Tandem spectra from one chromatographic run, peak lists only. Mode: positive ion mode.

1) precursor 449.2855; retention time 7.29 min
447.274 105
449.287 999

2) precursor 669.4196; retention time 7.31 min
666.365 251
667.368 142
667.434 25
669.418 999

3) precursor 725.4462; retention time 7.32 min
80.946 14
725.445 999

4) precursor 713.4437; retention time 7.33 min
711.473 41
713.446 999

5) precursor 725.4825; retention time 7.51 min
243.119 21
725.483 999

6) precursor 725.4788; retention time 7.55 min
302.834 42
725.478 999

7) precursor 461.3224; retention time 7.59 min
73.047 45
112.048 42
142.060 62
155.068 143
201.108 50
207.031 86
223.066 188
225.044 45
281.053 146
299.062 144
341.308 58
405.263 128
406.272 50
461.323 999

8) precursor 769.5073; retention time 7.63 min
769.507 999

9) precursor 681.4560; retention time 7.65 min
128.953 7
681.455 999

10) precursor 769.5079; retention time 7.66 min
766.537 9
769.507 999

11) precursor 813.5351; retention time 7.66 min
177.113 14
184.076 8
809.565 10
810.570 20
811.573 13
813.533 999

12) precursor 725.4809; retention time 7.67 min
725.480 999

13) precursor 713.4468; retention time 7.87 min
261.036 67
713.446 999

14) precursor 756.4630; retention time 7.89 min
89.059 30
145.077 24
756.463 999

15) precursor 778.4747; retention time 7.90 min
89.062 120
133.087 95
216.921 46
519.261 46
778.476 999

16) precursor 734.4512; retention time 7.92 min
89.059 21
133.084 35
519.263 18
731.485 18
734.450 999

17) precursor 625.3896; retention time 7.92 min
289.942 12
331.954 20
393.971 35
413.979 19
415.972 13
455.988 22
475.990 28
477.990 43
540.006 145
541.009 26
558.017 41
622.028 999
623.032 250
625.392 106

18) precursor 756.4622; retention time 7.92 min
89.059 82
133.085 91
519.257 58
712.437 70
756.466 999

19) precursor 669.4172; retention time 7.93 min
519.258 51
669.416 999

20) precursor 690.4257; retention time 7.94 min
264.931 19
277.218 20
519.268 21
688.461 20
690.425 999

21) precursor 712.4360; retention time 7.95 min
89.060 30
133.085 35
162.075 29
177.111 29
210.115 20
216.922 21
709.418 22
712.439 999

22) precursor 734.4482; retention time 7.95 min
133.085 57
690.936 53
691.445 50
734.448 999

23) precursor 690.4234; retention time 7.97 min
89.059 53
128.951 31
133.083 26
177.109 21
552.532 25
680.438 20
687.414 24
690.424 999

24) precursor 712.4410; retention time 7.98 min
162.077 100
668.407 147
712.437 999

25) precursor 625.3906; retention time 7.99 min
331.955 20
393.972 25
413.980 19
415.975 18
455.983 25
475.994 36
477.991 46
540.007 134
541.012 23
558.018 34
622.029 999
623.032 267
625.394 107

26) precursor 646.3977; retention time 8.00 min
133.084 19
134.089 14
233.188 13
611.362 12
643.393 16
644.394 12
646.398 999

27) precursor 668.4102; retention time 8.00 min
89.055 21
287.141 21
668.410 999

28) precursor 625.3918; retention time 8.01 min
331.954 22
351.959 16
393.969 24
413.978 20
415.970 23
455.985 25
475.993 30
477.988 54
540.005 123
541.009 14
558.018 33
622.028 999
623.030 214
625.389 136

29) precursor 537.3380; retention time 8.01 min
128.952 54
194.936 39
199.094 32
497.280 146
498.281 35
537.342 999

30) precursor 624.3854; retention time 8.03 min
291.940 11
331.954 15
393.971 26
413.977 20
415.974 16
455.986 22
457.983 11
475.993 33
477.990 51
540.006 130
541.011 19
558.018 41
622.028 999
624.384 120

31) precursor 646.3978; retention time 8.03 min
133.087 34
643.371 32
646.398 999

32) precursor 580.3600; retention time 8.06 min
128.953 15
200.099 19
265.122 17
520.262 18
580.357 999

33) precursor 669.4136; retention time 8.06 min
667.887 38
669.417 999

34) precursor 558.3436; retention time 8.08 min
555.833 26
558.346 999

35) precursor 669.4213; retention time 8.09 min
622.030 52
667.420 40
669.418 999

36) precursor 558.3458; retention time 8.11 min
184.886 47
216.924 42
558.345 999

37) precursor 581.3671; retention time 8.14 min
580.356 130
580.860 53
581.366 999

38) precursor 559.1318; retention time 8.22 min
207.030 42
208.030 29
223.063 56
225.043 27
225.060 29
267.999 29
268.999 39
282.052 22
285.004 24
301.210 161
355.068 23
357.071 57
358.067 31
559.129 999

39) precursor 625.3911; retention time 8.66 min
289.942 13
331.952 19
393.970 30
413.975 21
415.974 24
455.987 28
475.993 32
477.990 53
540.006 138
541.010 28
558.015 37
622.028 999
623.030 265
625.393 87

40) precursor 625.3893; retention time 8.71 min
331.951 15
351.960 12
393.968 27
413.976 17
415.971 22
455.991 25
475.993 29
477.989 51
540.005 109
541.010 24
558.016 41
622.029 999
623.031 265
625.392 86

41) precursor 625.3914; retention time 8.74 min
331.954 16
351.959 18
393.970 26
413.974 14
415.974 16
455.986 16
475.994 28
477.988 44
540.006 114
541.006 20
558.017 35
622.029 999
623.030 252
625.392 92

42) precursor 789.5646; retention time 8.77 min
89.057 8
115.073 8
133.084 23
146.096 8
175.132 9
177.114 12
184.070 13
358.282 10
397.274 27
398.271 14
415.284 39
416.284 12
417.293 9
789.564 999

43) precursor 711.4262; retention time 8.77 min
87.044 26
89.057 25
277.212 26
708.467 34
708.968 47
711.427 999

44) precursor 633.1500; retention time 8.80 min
223.061 23
225.062 46
227.038 20
266.999 20
268.992 23
283.050 27
285.010 21
299.059 19
301.059 20
343.014 23
355.073 38
356.070 43
357.067 73
633.148 999

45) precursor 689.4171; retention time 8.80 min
233.191 19
686.450 25
686.949 42
689.415 999

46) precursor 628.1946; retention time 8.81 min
73.047 127
207.030 106
223.064 372
225.044 135
266.998 270
281.049 205
285.009 176
299.061 263
341.014 124
355.069 624
356.069 226
357.066 121
625.391 999
626.391 350

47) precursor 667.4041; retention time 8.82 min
165.091 12
664.932 38
665.439 13
667.403 999

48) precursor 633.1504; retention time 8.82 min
266.999 28
268.996 25
281.047 36
282.052 32
283.051 35
301.058 28
355.065 50
357.068 79
630.369 31
631.508 26
633.148 999

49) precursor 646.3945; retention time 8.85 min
184.894 56
278.224 40
284.813 37
484.763 36
646.392 999

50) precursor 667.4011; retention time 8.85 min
666.464 168
667.404 999
667.491 145

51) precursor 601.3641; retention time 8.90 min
184.888 13
233.192 14
242.848 11
259.207 13
346.789 12
418.232 10
598.454 27
599.468 19
601.364 999

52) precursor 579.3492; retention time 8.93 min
145.101 13
155.067 11
184.887 29
199.096 16
231.204 10
242.852 10
284.817 14
289.173 20
333.202 14
407.210 11
463.274 12
576.896 12
577.398 12
579.349 999

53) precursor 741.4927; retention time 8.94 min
342.771 40
741.492 999

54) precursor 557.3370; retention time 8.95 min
184.888 32
539.453 19
555.436 25
557.336 999

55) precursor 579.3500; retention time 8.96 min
109.102 76
390.337 75
558.467 98
559.464 119
579.349 999

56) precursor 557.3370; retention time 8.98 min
121.065 48
161.131 44
184.888 120
187.151 39
346.788 68
555.440 49
557.337 999

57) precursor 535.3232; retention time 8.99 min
184.889 46
256.265 33
281.294 31
282.280 140
355.068 25
463.280 28
495.301 47
535.323 999

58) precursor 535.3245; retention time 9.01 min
282.278 281
361.209 87
495.301 540
496.306 166
535.323 999

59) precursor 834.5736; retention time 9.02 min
86.098 25
89.060 27
133.086 32
184.071 27
834.571 999

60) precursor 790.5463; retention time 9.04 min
117.092 17
133.084 17
184.071 24
284.812 17
787.525 18
790.545 999

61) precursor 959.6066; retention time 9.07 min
89.059 47
117.093 53
133.083 53
959.605 999

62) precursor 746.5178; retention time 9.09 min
195.150 19
746.517 999

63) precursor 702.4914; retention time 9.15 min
184.884 35
357.146 28
702.492 999

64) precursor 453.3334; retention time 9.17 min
184.890 97
187.037 999
188.039 101
450.294 123
451.293 84
453.334 183

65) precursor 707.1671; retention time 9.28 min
223.063 33
268.995 15
282.054 20
287.008 15
343.015 24
355.069 21
356.071 24
357.068 23
360.029 15
361.025 17
429.087 15
707.169 999

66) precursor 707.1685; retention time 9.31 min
184.889 48
269.000 43
357.068 50
707.167 999

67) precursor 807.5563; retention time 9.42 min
184.073 14
284.807 9
410.872 8
803.545 9
803.888 17
804.235 10
804.602 8
805.526 15
805.604 17
807.562 999

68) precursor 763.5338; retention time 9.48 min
184.072 19
206.895 17
284.811 16
342.770 19
598.453 19
625.410 23
763.533 999

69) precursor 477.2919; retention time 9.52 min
91.056 74
147.115 141
158.965 35
184.890 161
251.048 59
253.043 999
254.045 144
307.107 38
309.105 783
310.108 192
363.177 60
365.166 322
366.170 68
461.268 42

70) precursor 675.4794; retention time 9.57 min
121.101 46
147.115 61
161.132 43
163.145 68
175.147 65
215.182 46
221.151 46
247.172 52
265.252 110
283.267 78
339.265 49
357.278 868
358.282 149
675.478 999

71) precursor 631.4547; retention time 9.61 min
184.885 18
223.062 18
346.785 20
525.464 16
631.455 999

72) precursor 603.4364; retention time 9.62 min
116.990 66
135.112 55
267.135 209
268.139 63
323.191 76
324.205 867
325.211 238
346.789 48
601.419 328
601.494 55
603.436 999

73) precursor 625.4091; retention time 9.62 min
289.945 16
331.955 16
393.970 36
413.976 20
415.969 15
455.987 27
475.994 30
477.991 42
540.005 113
541.006 19
558.016 33
559.017 11
622.029 999
623.032 230

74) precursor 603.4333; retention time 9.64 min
145.025 54
174.063 65
184.889 56
253.122 79
267.133 183
268.140 56
324.204 999
325.211 253
601.421 351
603.437 885

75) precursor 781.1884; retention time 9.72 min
223.061 28
281.050 24
283.046 30
285.011 26
299.063 36
355.066 30
357.069 52
358.066 19
371.098 37
625.420 62
626.419 28
725.336 20
777.520 24
781.187 999

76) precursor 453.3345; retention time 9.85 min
80.947 74
184.886 108
187.037 999
188.038 68
450.286 307
451.285 56
453.330 71

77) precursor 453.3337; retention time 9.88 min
184.890 131
187.036 999
188.040 72
450.289 163
451.302 42
453.333 91

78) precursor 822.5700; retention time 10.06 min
216.926 71
820.047 73
820.297 50
820.562 70
820.794 61
822.566 999

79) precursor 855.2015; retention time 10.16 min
73.047 38
147.064 47
223.062 50
281.049 65
342.022 43
355.072 83
356.071 86
357.067 92
358.073 62
372.092 39
373.097 43
431.083 59
852.815 39
855.205 999

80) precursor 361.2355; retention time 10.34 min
90.975 102
184.889 81
249.106 57
361.235 999

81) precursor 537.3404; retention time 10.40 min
80.947 33
90.975 22
186.088 21
216.922 23
281.291 33
282.279 125
283.284 18
284.290 18
299.305 26
318.794 33
363.786 17
499.265 23
537.339 999

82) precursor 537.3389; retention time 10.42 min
80.947 23
82.946 19
132.987 19
184.887 25
208.892 17
216.922 17
281.297 23
282.279 140
283.283 35
284.819 21
299.299 26
408.789 24
453.780 17
537.339 999

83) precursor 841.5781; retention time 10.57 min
216.923 82
226.952 47
841.578 999

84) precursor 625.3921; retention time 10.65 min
290.925 16
331.955 25
393.970 47
413.975 23
455.980 33
457.985 18
475.994 34
477.991 27
540.005 141
541.006 31
558.020 45
622.029 999
623.031 277
625.392 507

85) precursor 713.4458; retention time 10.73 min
80.948 52
158.962 53
216.923 140
226.949 62
695.475 37
710.474 34
710.729 35
711.171 40
713.443 999

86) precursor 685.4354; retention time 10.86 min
684.451 6
685.435 999

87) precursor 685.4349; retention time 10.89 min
685.435 999

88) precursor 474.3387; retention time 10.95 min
90.977 56
208.046 100
209.050 107
210.058 56
471.328 100
474.340 999

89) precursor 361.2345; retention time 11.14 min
90.976 200
158.964 124
361.237 999

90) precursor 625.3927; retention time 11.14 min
158.963 16
226.954 13
331.956 17
393.967 29
413.976 27
415.974 13
475.993 31
477.991 38
540.007 82
541.010 25
558.013 39
622.028 999
623.030 229
625.390 563

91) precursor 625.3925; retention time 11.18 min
158.965 21
226.950 29
331.951 29
393.965 26
413.979 33
455.988 31
475.992 18
477.990 68
540.009 138
541.014 34
558.016 27
622.027 999
623.032 292
625.392 909

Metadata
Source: Homo sapiens
Instrument: maXis
Preparation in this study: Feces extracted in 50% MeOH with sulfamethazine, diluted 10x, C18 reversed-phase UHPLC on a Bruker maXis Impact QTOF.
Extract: 50% methanol
Treatment: with buffer
Method: C18 RP-UHPLC, Bruker maXis Impact
Clinical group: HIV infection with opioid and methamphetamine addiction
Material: feces
Study: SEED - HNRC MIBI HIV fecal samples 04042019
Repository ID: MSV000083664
